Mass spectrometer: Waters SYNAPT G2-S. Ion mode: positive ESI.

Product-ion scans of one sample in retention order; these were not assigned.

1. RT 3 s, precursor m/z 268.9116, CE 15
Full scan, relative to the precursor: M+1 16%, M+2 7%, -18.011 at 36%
132.905 38.2; 149.907 48.3; 174.871 38.2; 178.870 30.3; 182.934 51.7; 185.039 31.5; 194.820 42.7; 194.927 39.3; 202.869 30.3; 210.879 100.0; 212.881 42.7; 226.804 31.5; 246.292 94.4; 253.223 38.2

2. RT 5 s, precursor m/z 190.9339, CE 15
104.955 35.9; 104.959 45.5; 108.909 74.4; 132.907 100.0; 134.906 48.8; 134.943 32.6; 150.916 62.8; 153.910 46.5; 161.923 37.2; 162.135 44.2; 169.928 37.2

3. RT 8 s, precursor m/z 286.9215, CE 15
192.872 18.3; 206.853 7.3; 209.873 100.0; 210.875 32.0; 210.883 8.2; 211.819 7.5; 212.871 29.5; 212.879 8.4; 226.890 7.0; 227.880 11.0; 227.887 27.8; 227.926 9.3; 229.882 10.6; 250.902 26.1

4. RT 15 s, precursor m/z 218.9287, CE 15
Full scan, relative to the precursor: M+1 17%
114.062 44.2; 115.056 27.9; 118.924 69.8; 120.953 100.0; 131.917 33.7; 132.902 27.9; 133.984 29.1; 136.931 88.4; 137.055 30.2; 137.844 45.3; 143.077 24.4; 156.973 30.2; 171.184 36.0; 212.902 34.9

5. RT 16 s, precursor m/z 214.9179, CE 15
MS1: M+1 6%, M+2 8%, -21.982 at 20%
100.931 63.4; 116.951 36.6; 118.922 100.0; 136.931 87.8; 140.917 58.5; 156.961 36.6; 167.918 53.7; 168.946 53.7; 171.858 53.7; 191.947 63.4; 193.787 34.2; 199.139 82.9

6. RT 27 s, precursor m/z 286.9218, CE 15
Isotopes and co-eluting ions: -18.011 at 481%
149.908 17.9; 182.840 9.2; 192.872 7.2; 209.875 100.0; 210.873 8.5; 210.883 7.4; 211.865 10.8; 211.873 9.2; 212.871 7.5; 213.861 8.7; 227.886 20.9; 228.888 12.4; 229.874 25.9; 268.911 8.4

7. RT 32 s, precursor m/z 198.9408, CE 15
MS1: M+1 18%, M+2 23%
108.035 100.0; 108.963 74.5; 109.964 72.6; 112.110 54.9; 120.956 51.0; 124.938 45.1; 129.016 45.1; 138.928 58.8; 140.921 70.6; 143.949 47.1; 145.901 47.1; 154.970 91.0; 176.955 94.1; 181.923 84.3

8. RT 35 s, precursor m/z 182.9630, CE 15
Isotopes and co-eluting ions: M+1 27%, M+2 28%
108.031 60.9; 108.951 51.6; 112.923 63.8; 119.846 100.0; 126.973 64.1; 129.137 57.7; 136.042 40.6; 138.164 54.7; 150.912 45.2; 158.909 50.0; 162.848 75.0; 167.010 90.6; 167.082 50.0; 172.808 78.1

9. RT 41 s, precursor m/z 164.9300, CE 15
108.069 51.7; 139.086 100.0

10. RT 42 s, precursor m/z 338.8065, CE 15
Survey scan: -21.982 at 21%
149.879 40.0; 166.082 100.0; 166.089 71.1; 167.024 48.2; 182.049 26.4; 196.865 25.4; 196.879 43.6; 214.057 38.2; 219.026 26.4; 219.037 95.5; 228.055 48.5; 241.106 25.4; 320.815 48.1; 325.128 28.2

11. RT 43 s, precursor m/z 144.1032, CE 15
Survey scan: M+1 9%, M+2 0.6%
102.056 1.8; 144.103 100.0

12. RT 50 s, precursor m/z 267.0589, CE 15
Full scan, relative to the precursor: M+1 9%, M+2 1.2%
110.073 100.0; 112.101 5.3; 114.058 5.5; 122.855 4.7; 124.076 4.1; 126.050 4.3; 134.857 6.1; 136.063 21.4; 136.077 5.5; 139.051 6.0; 156.076 5.2; 160.976 4.3; 180.011 8.1; 267.057 5.7

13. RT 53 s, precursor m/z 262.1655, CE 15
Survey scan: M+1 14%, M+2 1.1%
108.044 67.9; 110.033 50.9; 128.073 69.8; 140.984 49.0; 144.101 49.0; 145.965 50.9; 150.088 50.9; 153.054 60.4; 164.923 75.5; 197.065 47.2; 215.140 49.0; 228.963 45.3; 244.117 49.0; 262.167 100.0

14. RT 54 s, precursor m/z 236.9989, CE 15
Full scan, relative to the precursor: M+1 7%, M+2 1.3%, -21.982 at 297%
105.031 13.4; 106.066 16.1; 112.051 21.7; 122.976 12.4; 124.092 16.6; 131.061 20.3; 148.038 18.6; 148.990 12.4; 150.057 12.9; 168.102 12.9; 174.065 24.4; 178.987 16.6; 196.098 100.0; 206.826 16.6

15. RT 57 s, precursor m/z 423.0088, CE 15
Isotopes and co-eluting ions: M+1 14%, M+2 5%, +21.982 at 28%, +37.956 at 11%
100.992 9.2; 122.976 11.6; 124.991 100.0; 136.065 11.5; 136.931 12.8; 140.985 9.0; 150.971 10.7; 152.947 9.3; 155.992 13.0; 168.984 11.7; 192.033 10.3; 224.937 8.6; 230.984 10.9; 363.170 8.8

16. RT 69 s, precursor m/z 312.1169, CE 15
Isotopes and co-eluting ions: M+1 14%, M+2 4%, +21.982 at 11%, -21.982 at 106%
121.051 72.9; 130.932 55.9; 136.073 86.8; 140.003 58.8; 140.071 100.0; 152.990 64.4; 158.906 55.9; 186.108 66.1; 196.025 52.5; 201.106 57.6; 202.925 52.5; 213.047 88.1; 214.024 52.5; 252.115 59.3

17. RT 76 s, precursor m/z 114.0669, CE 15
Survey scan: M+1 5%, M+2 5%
101.132 100.0; 114.065 68.2

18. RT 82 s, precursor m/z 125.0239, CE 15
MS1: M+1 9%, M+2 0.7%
103.899 100.0

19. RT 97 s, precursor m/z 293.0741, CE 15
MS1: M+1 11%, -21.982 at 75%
118.068 28.5; 119.049 32.4; 122.069 31.1; 147.045 30.5; 154.998 28.5; 161.071 100.0; 161.076 39.6; 164.111 27.8; 171.076 29.2; 181.029 27.1; 205.004 38.4; 220.997 33.1; 231.119 35.8; 293.074 28.5

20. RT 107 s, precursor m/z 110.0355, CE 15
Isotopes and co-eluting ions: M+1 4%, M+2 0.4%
110.062 100.0

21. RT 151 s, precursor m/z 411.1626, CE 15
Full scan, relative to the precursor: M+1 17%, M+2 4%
161.071 2.1; 162.082 2.0; 174.986 2.0; 193.053 3.5; 216.095 2.5; 235.131 100.0; 236.134 15.1; 237.134 2.7; 411.163 6.3

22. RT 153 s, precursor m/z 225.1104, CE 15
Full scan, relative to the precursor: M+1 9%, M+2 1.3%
102.907 18.6; 105.875 15.3; 110.998 14.3; 114.077 12.3; 121.040 15.9; 124.008 22.6; 131.074 23.2; 149.024 16.3; 153.815 20.6; 156.041 12.9; 168.084 20.2; 174.964 18.2; 177.019 20.9; 225.110 100.0

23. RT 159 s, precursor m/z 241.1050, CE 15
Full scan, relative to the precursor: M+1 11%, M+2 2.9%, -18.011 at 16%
127.956 76.6; 131.066 63.6; 141.070 76.6; 143.075 53.2; 147.981 46.8; 153.071 85.7; 154.090 64.9; 168.077 50.6; 168.097 54.4; 182.106 46.8; 195.100 49.3; 199.093 74.0; 199.942 46.8; 241.103 100.0

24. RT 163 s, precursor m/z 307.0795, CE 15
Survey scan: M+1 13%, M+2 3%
136.075 2.5; 147.012 33.3; 147.984 100.0; 148.017 2.7; 148.055 2.3; 148.987 5.1; 155.008 2.3; 163.007 70.8; 164.011 4.4; 165.024 9.6; 165.996 3.6; 181.019 2.7; 226.970 10.2; 238.085 2.5

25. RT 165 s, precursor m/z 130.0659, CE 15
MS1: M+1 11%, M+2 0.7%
103.051 93.5; 128.059 51.4; 130.064 100.0

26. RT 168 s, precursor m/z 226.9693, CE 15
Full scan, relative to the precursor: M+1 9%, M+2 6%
117.960 6.5; 129.068 7.1; 131.088 7.7; 132.070 9.0; 142.075 7.3; 143.076 6.4; 147.012 8.4; 147.018 6.5; 147.029 9.9; 147.984 100.0; 148.988 7.5; 167.074 11.8; 183.119 16.1; 201.102 7.3

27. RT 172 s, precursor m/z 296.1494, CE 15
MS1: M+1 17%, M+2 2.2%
132.902 46.6; 134.027 31.3; 147.094 74.4; 152.016 31.3; 153.028 38.2; 163.087 30.4; 167.064 32.1; 171.081 39.7; 175.088 87.1; 193.907 30.5; 213.118 38.9; 239.952 48.1; 248.061 51.1; 255.131 100.0

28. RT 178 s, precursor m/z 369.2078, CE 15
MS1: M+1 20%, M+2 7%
115.982 1.2; 143.088 1.4; 145.104 1.1; 186.027 1.0; 196.137 1.0; 227.080 1.2; 230.167 2.0; 248.176 3.2; 253.097 1.3; 257.803 1.0; 279.268 1.4; 289.220 1.2; 291.193 6.0; 369.208 100.0

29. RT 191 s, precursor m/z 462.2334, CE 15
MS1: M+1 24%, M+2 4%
141.019 8.2; 144.103 4.6; 159.030 6.5; 218.043 5.7; 224.075 4.3; 227.130 12.9; 283.026 5.2; 286.107 5.7; 286.204 5.9; 287.056 17.0; 287.126 10.5; 289.147 6.2; 320.134 4.1; 462.233 100.0

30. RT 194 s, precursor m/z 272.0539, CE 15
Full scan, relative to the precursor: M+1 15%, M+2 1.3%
132.054 100.0; 150.914 59.1; 151.058 63.4; 154.026 47.9; 155.003 57.8; 156.013 98.6; 174.001 57.8; 193.916 49.3; 194.054 47.9; 195.099 52.1; 197.052 54.9; 200.049 63.4; 228.065 52.1; 230.049 49.3

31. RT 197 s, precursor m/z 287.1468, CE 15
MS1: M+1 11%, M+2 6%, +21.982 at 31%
139.054 27.8; 144.089 23.9; 184.993 42.6; 192.871 24.5; 200.006 34.9; 201.101 100.0; 209.006 40.0; 215.127 39.4; 216.104 23.3; 227.890 36.2; 230.956 22.6; 241.186 25.2; 247.108 40.7; 287.148 44.6

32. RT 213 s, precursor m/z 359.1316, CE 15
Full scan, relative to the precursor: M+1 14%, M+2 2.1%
131.083 24.5; 159.080 25.2; 174.022 31.8; 183.100 100.0; 184.100 25.8; 184.123 29.2; 191.086 32.4; 249.051 34.4; 256.017 25.2; 259.116 35.8; 297.109 39.7; 300.002 26.5; 311.016 25.8; 359.135 26.3

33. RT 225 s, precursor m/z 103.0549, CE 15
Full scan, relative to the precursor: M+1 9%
102.048 87.5; 103.054 100.0

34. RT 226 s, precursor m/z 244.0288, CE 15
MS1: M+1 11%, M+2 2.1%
116.060 56.7; 129.970 75.0; 131.988 93.3; 143.058 73.3; 143.088 79.9; 144.059 56.7; 157.079 68.3; 159.080 51.7; 165.019 68.3; 166.937 100.0; 170.058 55.0; 171.079 60.0; 190.060 51.7; 197.032 65.0

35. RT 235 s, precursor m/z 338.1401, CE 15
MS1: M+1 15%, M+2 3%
131.072 30.9; 137.060 28.9; 165.135 38.9; 169.019 30.9; 177.024 32.2; 193.018 40.1; 246.010 35.2; 248.260 32.1; 269.131 32.7; 274.871 32.1; 296.031 31.5; 320.135 53.7; 326.653 42.0; 338.138 100.0

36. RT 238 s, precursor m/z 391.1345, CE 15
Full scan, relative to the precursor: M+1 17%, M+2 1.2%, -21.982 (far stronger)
106.038 30.1; 107.085 40.1; 112.924 38.3; 120.989 33.7; 123.993 48.3; 131.089 30.1; 135.117 27.3; 169.028 32.8; 202.042 27.3; 220.025 43.8; 244.051 31.0; 305.958 34.6; 375.171 34.6; 391.132 100.0

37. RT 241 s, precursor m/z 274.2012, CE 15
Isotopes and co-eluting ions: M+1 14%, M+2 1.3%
132.905 100.0; 134.098 50.8; 144.107 88.1; 145.098 68.3; 159.026 50.8; 167.918 68.3; 175.099 58.7; 179.039 65.1; 185.102 66.7; 211.078 71.4; 217.049 55.6; 219.146 98.4; 255.209 61.9; 274.201 68.3

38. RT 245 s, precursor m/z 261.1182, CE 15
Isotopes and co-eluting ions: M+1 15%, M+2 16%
117.058 3.4; 118.066 6.2; 166.066 6.5; 167.073 97.8; 168.077 13.6; 180.082 7.0; 194.096 6.5; 195.103 4.0; 201.034 10.2; 202.041 13.4; 230.073 100.0; 231.077 17.8; 232.071 31.2; 233.073 5.3

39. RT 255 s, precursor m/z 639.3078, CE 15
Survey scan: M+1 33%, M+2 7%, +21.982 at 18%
193.120 4.0; 249.147 4.3; 276.121 8.5; 293.147 100.0; 294.151 19.3; 369.153 9.2; 369.162 6.2; 371.141 2.1

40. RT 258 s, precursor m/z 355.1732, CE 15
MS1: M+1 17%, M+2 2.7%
144.080 15.8; 149.021 18.0; 160.989 19.8; 180.106 24.3; 190.876 18.9; 191.109 15.3; 192.081 32.4; 201.012 20.3; 206.082 16.7; 215.997 16.2; 216.857 16.2; 238.881 18.5; 339.168 17.6; 355.171 100.0

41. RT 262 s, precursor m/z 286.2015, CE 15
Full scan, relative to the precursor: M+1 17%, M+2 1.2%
105.069 100.0; 115.053 44.1; 119.076 41.1; 128.058 45.1; 181.065 62.4; 183.081 45.1; 194.908 45.1; 195.119 61.0; 200.040 49.1; 209.872 80.9; 213.021 53.1; 226.083 55.7; 231.069 45.1; 278.016 42.5

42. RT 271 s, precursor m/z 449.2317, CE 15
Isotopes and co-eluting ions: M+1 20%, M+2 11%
125.098 67.6; 145.103 85.9; 159.120 57.8; 175.156 77.4; 184.000 70.4; 189.052 60.5; 195.037 60.5; 232.036 84.5; 275.167 74.7; 277.136 86.9; 277.180 78.5; 323.067 100.0; 324.978 56.3; 358.933 62.0

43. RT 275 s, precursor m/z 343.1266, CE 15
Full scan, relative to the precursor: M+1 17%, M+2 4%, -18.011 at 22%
147.080 52.2; 163.006 49.3; 166.934 36.2; 183.080 40.6; 192.903 59.4; 198.112 100.0; 210.861 42.0; 216.108 47.8; 242.046 65.2; 253.083 44.9; 260.896 37.7; 262.145 60.9; 309.073 55.1; 310.003 42.0

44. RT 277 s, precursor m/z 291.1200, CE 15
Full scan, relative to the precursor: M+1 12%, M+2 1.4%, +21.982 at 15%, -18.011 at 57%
115.054 99.7; 126.090 66.7; 142.082 86.7; 145.066 71.1; 147.079 64.5; 161.929 91.0; 176.913 71.1; 185.048 97.8; 189.937 93.8; 190.980 72.9; 209.964 75.5; 273.108 73.3; 275.081 100.0; 278.131 66.7

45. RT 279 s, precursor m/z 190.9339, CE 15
103.054 58.3; 104.959 39.6; 108.055 77.1; 109.970 53.9; 121.030 47.9; 122.032 47.9; 124.954 52.1; 126.047 100.0; 128.983 62.5; 131.087 56.2; 133.103 87.5; 151.006 54.1; 159.996 43.8; 173.063 47.9

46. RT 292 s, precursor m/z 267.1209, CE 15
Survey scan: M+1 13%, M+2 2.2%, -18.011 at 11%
101.128 22.7; 110.979 20.2; 137.061 20.2; 149.905 21.2; 150.023 34.0; 150.915 20.7; 157.101 25.1; 167.874 22.2; 173.130 20.2; 179.042 21.2; 207.226 22.7; 223.062 29.1; 254.245 24.6; 267.122 100.0

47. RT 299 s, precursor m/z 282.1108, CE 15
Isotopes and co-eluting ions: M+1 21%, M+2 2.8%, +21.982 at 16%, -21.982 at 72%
116.931 46.5; 122.158 46.5; 130.051 61.6; 144.091 52.4; 156.996 44.2; 178.925 52.3; 179.059 53.5; 180.922 100.0; 196.014 65.1; 198.933 61.6; 207.881 66.3; 220.814 58.2; 223.068 44.2; 236.178 54.6

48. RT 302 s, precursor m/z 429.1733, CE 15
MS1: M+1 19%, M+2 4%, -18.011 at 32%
125.976 12.6; 135.014 13.2; 156.984 12.0; 199.020 10.0; 202.042 17.9; 239.061 10.0; 244.055 79.8; 245.054 11.4; 245.062 10.4; 253.140 100.0; 254.146 29.8; 255.159 21.3; 276.941 9.8; 327.803 12.4

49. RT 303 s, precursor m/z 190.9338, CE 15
104.063 22.0; 105.966 12.8; 107.050 86.2; 110.060 22.9; 114.020 21.1; 120.091 12.8; 135.046 100.0; 145.103 23.9; 147.179 25.7; 153.921 13.8

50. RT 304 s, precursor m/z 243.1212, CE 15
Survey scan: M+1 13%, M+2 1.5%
107.997 75.0; 135.011 58.9; 138.889 96.4; 146.086 64.3; 157.894 58.9; 158.105 75.0; 161.023 55.4; 161.209 85.7; 167.073 96.4; 173.110 75.0; 186.087 67.9; 195.125 55.4; 199.143 92.9; 231.002 100.0

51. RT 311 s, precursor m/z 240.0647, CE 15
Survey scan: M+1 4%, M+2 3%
105.071 42.7; 111.011 36.8; 122.992 49.2; 123.081 58.4; 149.060 46.1; 149.907 98.4; 151.076 93.8; 153.024 100.0; 156.891 49.2; 169.042 83.1; 182.058 67.7; 182.980 35.4; 200.083 56.9; 213.125 43.1

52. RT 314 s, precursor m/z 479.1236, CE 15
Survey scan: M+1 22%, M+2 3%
120.056 10.2; 137.028 9.7; 143.090 11.0; 153.022 22.0; 207.978 11.5; 235.964 13.3; 248.148 10.5; 285.080 14.9; 303.089 100.0; 305.172 13.3; 312.728 16.0; 364.108 17.3; 398.739 12.8; 479.126 38.1

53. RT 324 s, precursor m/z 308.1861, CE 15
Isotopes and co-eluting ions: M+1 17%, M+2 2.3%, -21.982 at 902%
119.086 9.9; 147.079 6.4; 165.096 6.7; 170.053 6.1; 205.061 6.3; 207.876 6.3; 209.874 100.0; 210.872 8.0; 210.879 23.2; 227.883 37.9; 228.886 7.1; 250.899 15.8; 263.802 12.4; 268.908 8.3

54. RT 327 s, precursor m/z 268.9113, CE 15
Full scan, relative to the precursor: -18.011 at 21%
113.912 47.3; 130.050 45.5; 132.906 80.0; 137.031 65.5; 141.066 63.6; 141.074 77.3; 169.924 67.3; 171.115 60.0; 188.938 83.6; 194.029 50.9; 221.069 65.5; 226.120 100.0; 233.863 47.3; 249.837 67.3

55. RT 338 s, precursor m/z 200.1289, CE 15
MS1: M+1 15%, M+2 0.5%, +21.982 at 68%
101.023 50.0; 112.075 75.0; 116.058 80.0; 117.070 50.0; 129.065 70.0; 135.981 100.0; 140.954 57.5; 141.942 100.0; 146.898 67.2; 147.081 52.5; 159.116 84.2; 166.192 57.5; 182.013 50.0; 200.132 60.0

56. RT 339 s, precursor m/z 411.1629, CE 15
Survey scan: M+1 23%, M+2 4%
137.100 19.2; 141.037 31.6; 153.891 37.0; 174.092 38.5; 176.965 19.7; 207.040 25.6; 225.081 18.7; 232.109 20.2; 235.131 100.0; 236.130 53.8; 238.918 29.1; 239.988 18.2; 247.957 22.2; 295.010 20.7

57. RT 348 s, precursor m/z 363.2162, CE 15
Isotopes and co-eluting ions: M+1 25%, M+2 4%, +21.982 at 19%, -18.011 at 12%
117.071 5.3; 123.081 100.0; 130.087 13.5; 147.116 7.7; 157.103 4.6; 171.084 26.5; 219.088 35.1; 249.090 3.7; 254.156 13.5; 254.161 14.8; 255.161 6.7; 269.186 5.6; 317.190 18.1; 318.197 8.5

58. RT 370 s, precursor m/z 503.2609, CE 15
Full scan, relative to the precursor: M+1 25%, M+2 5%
229.087 0.9; 291.104 0.7; 291.698 0.8; 308.192 1.2; 309.069 1.6; 310.074 0.8; 327.088 1.2; 327.157 1.0; 330.165 0.7; 425.893 0.6; 485.252 2.1; 485.816 0.6; 486.253 0.9; 503.261 100.0

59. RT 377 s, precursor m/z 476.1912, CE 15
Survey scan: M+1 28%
112.076 19.5; 141.070 84.9; 169.065 65.0; 187.077 35.0; 197.057 38.1; 197.064 19.6; 215.072 20.3; 216.079 17.5; 300.156 22.2; 300.164 41.3; 301.142 100.0; 302.149 18.8; 303.158 30.4; 328.054 14.5

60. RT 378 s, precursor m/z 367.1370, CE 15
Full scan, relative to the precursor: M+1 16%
115.055 18.5; 131.050 3.7; 132.059 3.4; 137.061 19.9; 143.051 10.4; 160.054 10.4; 171.044 13.1; 175.076 9.6; 188.047 5.4; 199.022 3.2; 203.071 100.0; 204.074 14.3; 288.160 32.6; 289.163 3.1
